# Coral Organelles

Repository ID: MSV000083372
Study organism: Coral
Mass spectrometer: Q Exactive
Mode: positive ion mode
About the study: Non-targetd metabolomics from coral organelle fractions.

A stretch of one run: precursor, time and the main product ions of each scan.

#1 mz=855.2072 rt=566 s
strong (40-100%) at m/z 855.208.
medium (10-40%) at m/z 373.089; 360.030; 359.026; 357.065; 356.069; 355.071; 299.061; 285.009; 223.061.
weak (0-10%) at m/z 371.100; 361.022; 301.058; 225.046.

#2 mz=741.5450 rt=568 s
strong (40-100%) at m/z 741.544.
weak (0-10%) at m/z 573.326; 483.266; 472.220; 429.323; 407.275; 398.004; 359.037; 353.273; 315.282; 270.092; 184.073; 147.001; 137.059.

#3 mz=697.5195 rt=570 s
strong (40-100%) at m/z 697.526.
medium (10-40%) at m/z 190.902.
weak (0-10%) at m/z 533.170; 489.209; 477.285; 337.120; 313.192; 288.084; 269.103; 213.038; 184.981; 180.867; 123.040; 111.117.

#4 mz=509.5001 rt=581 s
strong (40-100%) at m/z 282.278; 254.247.
medium (10-40%) at m/z 310.303; 283.281; 282.240; 281.295; 253.261; 226.215.
weak (0-10%) at m/z 284.285; 272.278; 256.256; 255.247; 216.996; 209.016.

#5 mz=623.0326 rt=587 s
strong (40-100%) at m/z 623.033; 540.009.
medium (10-40%) at m/z 558.009; 541.000; 477.992; 475.990; 455.984; 415.969; 413.981; 393.967; 331.954; 289.941; 125.989.
weak (0-10%) at m/z 354.948.

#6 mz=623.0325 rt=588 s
strong (40-100%) at m/z 623.032; 558.013; 540.007; 477.988.
medium (10-40%) at m/z 541.010; 475.988; 455.988; 415.967; 413.973; 393.967; 351.953; 331.953; 269.932; 125.994.

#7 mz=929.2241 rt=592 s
strong (40-100%) at m/z 929.235.
medium (10-40%) at m/z 373.088; 372.103; 360.034; 359.026; 357.060; 356.068; 355.071; 300.058; 299.061; 285.008; 223.060; 167.059.
weak (0-10%) at m/z 371.102.

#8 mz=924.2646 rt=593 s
strong (40-100%) at m/z 359.027; 355.068.
medium (10-40%) at m/z 445.116; 431.087; 430.106; 429.085; 373.082; 371.109; 360.018; 356.074; 299.062; 285.013; 225.047; 223.067.

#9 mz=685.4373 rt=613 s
strong (40-100%) at m/z 685.441.
medium (10-40%) at m/z 135.003.
weak (0-10%) at m/z 682.996; 425.733; 421.009; 326.164; 305.177; 295.103; 229.103; 211.988; 205.975; 198.983; 170.974; 158.961.

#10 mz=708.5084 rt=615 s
strong (40-100%) at m/z 663.455; 607.392; 551.329; 495.263.
medium (10-40%) at m/z 664.456; 608.392; 552.328; 496.270; 439.201.
weak (0-10%) at m/z 665.450; 609.393; 553.338; 497.269; 440.206.

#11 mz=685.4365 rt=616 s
strong (40-100%) at m/z 685.435.

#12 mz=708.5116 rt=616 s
strong (40-100%) at m/z 607.389; 551.327; 495.264.
medium (10-40%) at m/z 664.457; 663.453; 608.390; 552.330; 496.266; 439.202.
weak (0-10%) at m/z 665.455; 609.396; 553.334; 497.272; 440.206.
